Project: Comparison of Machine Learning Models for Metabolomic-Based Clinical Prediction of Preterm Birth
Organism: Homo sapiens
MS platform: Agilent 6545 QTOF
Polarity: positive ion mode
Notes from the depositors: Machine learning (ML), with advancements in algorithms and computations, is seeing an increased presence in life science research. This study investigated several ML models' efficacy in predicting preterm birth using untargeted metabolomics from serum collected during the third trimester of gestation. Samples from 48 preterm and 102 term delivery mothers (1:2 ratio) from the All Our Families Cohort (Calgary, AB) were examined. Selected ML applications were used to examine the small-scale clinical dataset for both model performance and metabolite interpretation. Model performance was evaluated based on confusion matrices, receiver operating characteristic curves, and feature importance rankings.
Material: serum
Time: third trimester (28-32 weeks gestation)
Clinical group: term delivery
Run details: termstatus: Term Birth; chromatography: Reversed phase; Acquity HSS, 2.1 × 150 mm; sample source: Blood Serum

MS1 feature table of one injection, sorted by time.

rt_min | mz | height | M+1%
12.38 | 508.580 | 8.7e2 | -
12.38 | 429.153 | 1.2e3 | -
12.39 | 535.396 | 2.3e3 | 29
12.39 | 491.369 | 7.8e2 | -
12.40 | 383.199 | 5.9e2 | -
12.41 | 381.203 | 1.4e3 | -
12.41 | 85.941 | 6.0e2 | -
12.42 | 282.278 | 6.2e2 | -
12.43 | 145.955 | 1.1e3 | -
12.43 | 521.308 | 5.8e2 | -
12.43 | 637.304 | 2.8e3 | 26
12.43 | 139.987 | 1.1e3 | -
12.45 | 654.330 | 1.3e3 | 35
12.46 | 451.302 | 8.1e2 | -
12.47 | 525.316 | 5.9e2 | -
12.48 | 744.263 | 9.0e2 | -
12.48 | 568.565 | 7.9e2 | -
12.48 | 559.395 | 2.8e3 | 31
12.48 | 513.353 | 2.6e3 | 28
12.48 | 515.369 | 1.4e3 | 29
12.48 | 341.160 | 8.0e2 | -
12.48 | 343.221 | 6.2e2 | -
12.49 | 489.354 | 4.4e3 | 25
12.49 | 557.378 | 3.7e3 | 26
12.49 | 485.321 | 2.8e3 | 25
12.49 | 511.336 | 1.9e3 | 23
12.49 | 140.068 | 1.8e3 | -
12.49 | 437.192 | 1.4e3 | 27
12.49 | 90.976 | 1.3e3 | -
12.49 | 509.320 | 1.3e3 | 34
12.49 | 281.247 | 1.1e3 | -
12.49 | 461.322 | 1.0e3 | 31
12.49 | 325.210 | 9.8e2 | -
12.49 | 507.364 | 9.0e2 | -
12.49 | 533.379 | 8.9e2 | 31
12.49 | 393.198 | 8.5e2 | -
12.49 | 507.303 | 8.0e2 | -
12.49 | 707.375 | 8.0e2 | 39
12.49 | 517.384 | 7.7e2 | -
12.49 | 541.384 | 7.0e2 | -
12.49 | 353.265 | 6.8e2 | -
12.49 | 539.368 | 6.3e2 | -
12.49 | 303.153 | 1.8e3 | -
12.49 | 405.153 | 1.4e3 | -
12.49 | 491.369 | 1.3e3 | 30
12.49 | 475.338 | 7.9e2 | -
12.49 | 579.360 | 7.5e2 | -
12.49 | 581.376 | 7.2e2 | -
12.49 | 583.393 | 6.8e2 | -
12.50 | 561.411 | 2.5e3 | 31
12.50 | 563.425 | 6.6e2 | -
12.50 | 537.350 | 5.8e2 | -
12.50 | 633.468 | 5.7e2 | -
12.50 | 487.338 | 3.0e3 | 30
12.50 | 531.363 | 2.1e3 | 29
12.51 | 158.964 | 1.3e3 | -
12.51 | 635.484 | 9.4e2 | 41
12.51 | 553.343 | 6.2e2 | -
12.55 | 453.346 | 1.0e3 | 32
12.55 | 381.203 | 7.2e2 | -
12.56 | 111.020 | 8.3e2 | -
12.56 | 477.353 | 9.5e2 | -
12.61 | 143.959 | 2.6e3 | -
12.61 | 145.955 | 1.1e3 | -
12.62 | 284.910 | 6.1e2 | -
12.63 | 548.611 | 7.0e2 | 51
12.64 | 350.211 | 1.3e3 | -
12.65 | 376.317 | 6.2e2 | -
12.67 | 405.307 | 6.8e2 | -
12.69 | 243.884 | 8.7e2 | -
12.69 | 536.611 | 7.6e2 | 39
12.69 | 387.182 | 6.4e2 | -
12.70 | 533.380 | 5.9e2 | -
12.72 | 487.338 | 1.4e3 | 33
12.73 | 363.182 | 4.5e3 | 22
12.74 | 307.262 | 6.3e2 | -
12.74 | 537.411 | 5.7e2 | -
12.75 | 409.328 | 9.0e2 | -
12.76 | 491.309 | 1.0e3 | 33
12.77 | 535.323 | 1.6e3 | 30
12.77 | 460.268 | 1.2e3 | -
12.77 | 447.345 | 6.0e2 | -
12.77 | 558.398 | 1.4e3 | 49
12.84 | 502.387 | 7.6e2 | -
12.88 | 469.387 | 3.2e3 | 29
12.89 | 514.445 | 3.2e3 | 29
12.90 | 521.419 | 1.7e3 | 40
12.93 | 582.206 | 9.6e2 | 49
12.94 | 584.487 | 1.6e3 | 32
12.94 | 559.129 | 9.3e2 | -
12.96 | 513.351 | 4.3e3 | 28
12.96 | 605.375 | 1.1e3 | -
12.96 | 535.334 | 8.8e2 | -
12.96 | 537.412 | 3.9e3 | 28
12.96 | 559.394 | 2.5e3 | 27
12.96 | 541.384 | 2.0e3 | 28
12.96 | 493.325 | 1.8e3 | 29
12.97 | 140.068 | 1.2e3 | -
12.97 | 489.353 | 3.1e3 | 24
12.97 | 511.336 | 1.2e3 | -
12.97 | 675.377 | 7.2e2 | -
12.97 | 633.468 | 5.8e2 | -
12.97 | 515.307 | 5.6e2 | -
12.98 | 586.503 | 3.1e3 | 34
12.98 | 90.976 | 2.0e3 | -
12.98 | 543.400 | 1.2e3 | 26
12.98 | 515.369 | 2.5e3 | 29
12.98 | 469.325 | 6.3e2 | -
12.98 | 449.141 | 6.0e2 | -
12.98 | 491.308 | 5.6e2 | -
12.99 | 158.964 | 1.8e3 | -
12.99 | 537.351 | 8.0e2 | 36
12.99 | 613.442 | 5.8e2 | -
12.99 | 557.379 | 5.7e2 | -
12.99 | 539.368 | 1.1e3 | -
13.01 | 226.951 | 2.7e3 | -
13.01 | 517.384 | 7.4e2 | -
13.03 | 395.219 | 3.7e3 | 17
13.06 | 515.448 | 5.7e2 | -
13.06 | 469.387 | 7.4e2 | -
13.06 | 99.969 | 6.5e2 | -
13.07 | 145.955 | 5.8e2 | -
13.08 | 514.445 | 1.8e3 | -
13.09 | 406.328 | 2.7e3 | 25
13.11 | 615.457 | 1.8e3 | -
13.11 | 535.333 | 1.1e3 | 28
13.11 | 457.325 | 9.1e2 | -
13.11 | 543.400 | 8.8e2 | 40
13.11 | 511.335 | 6.2e2 | -
13.11 | 469.325 | 6.1e2 | -
13.11 | 579.360 | 6.0e2 | -
13.11 | 637.439 | 5.8e2 | -
13.12 | 535.396 | 4.4e3 | 28
13.12 | 489.354 | 1.9e3 | 21
13.12 | 243.941 | 1.4e3 | -
13.12 | 617.473 | 1.3e3 | 36
13.12 | 90.976 | 1.3e3 | -
13.12 | 107.966 | 1.1e3 | -
13.12 | 493.325 | 1.0e3 | 36
13.12 | 639.454 | 7.3e2 | -
13.12 | 557.378 | 1.9e3 | 28
13.12 | 140.068 | 1.3e3 | -
13.12 | 517.385 | 1.1e3 | 33
13.12 | 515.367 | 7.3e2 | 38
13.12 | 539.367 | 7.1e2 | -
13.12 | 545.415 | 6.7e2 | -
13.12 | 495.340 | 6.1e2 | -
13.12 | 631.453 | 5.7e2 | -
13.13 | 541.384 | 2.0e3 | 35
13.13 | 589.442 | 1.9e3 | 33
13.13 | 437.192 | 1.2e3 | 29
13.13 | 561.411 | 8.6e2 | 33
13.13 | 611.424 | 6.6e2 | -
13.13 | 675.378 | 6.5e2 | -
13.13 | 616.461 | 5.7e2 | -
13.13 | 607.391 | 4.4e3 | 27
13.13 | 463.375 | 1.3e3 | 34
13.13 | 558.471 | 7.1e2 | -
13.14 | 381.211 | 8.0e2 | -
13.15 | 423.343 | 7.2e2 | -
13.16 | 380.208 | 3.9e3 | -
13.16 | 339.182 | 1.1e3 | -
13.17 | 407.169 | 6.0e2 | -
13.17 | 382.204 | 1.4e3 | -
13.40 | 563.427 | 1.6e3 | 38
13.48 | 409.234 | 6.8e2 | -
13.54 | 515.369 | 6.2e2 | -
13.61 | 365.135 | 1.3e3 | -
13.79 | 284.910 | 1.5e3 | -
14.08 | 617.474 | 3.1e3 | 32
14.08 | 542.476 | 2.6e3 | 33
14.08 | 640.550 | 1.0e3 | 41
14.08 | 541.383 | 6.9e2 | -
14.08 | 450.211 | 5.7e2 | -
14.09 | 341.197 | 7.7e2 | -
14.09 | 382.224 | 9.3e2 | -
14.10 | 460.268 | 1.1e3 | 30
14.19 | 337.104 | 5.6e2 | -
14.29 | 103.955 | 2.5e3 | -
14.41 | 413.265 | 7.3e2 | -
14.42 | 146.980 | 3.9e3 | -
14.47 | 105.953 | 1.0e3 | -
14.48 | 393.296 | 9.2e2 | -
14.55 | 629.233 | 9.6e2 | 38
14.55 | 607.250 | 7.7e2 | -
14.56 | 283.107 | 6.9e2 | -
14.56 | 584.261 | 1.5e3 | -
14.56 | 284.115 | 8.9e2 | -
14.56 | 581.237 | 5.8e2 | -
14.57 | 299.138 | 1.5e3 | -
14.59 | 641.188 | 8.8e2 | -
14.61 | 388.210 | 6.5e2 | -
14.68 | 619.489 | 2.1e3 | -
14.71 | 140.995 | 4.5e3 | -
14.72 | 147.952 | 7.1e2 | -
14.72 | 125.972 | 6.6e2 | -
14.73 | 113.947 | 7.7e2 | -
14.73 | 102.954 | 6.5e2 | -
14.73 | 116.972 | 5.8e2 | -
14.74 | 284.910 | 3.8e3 | 15
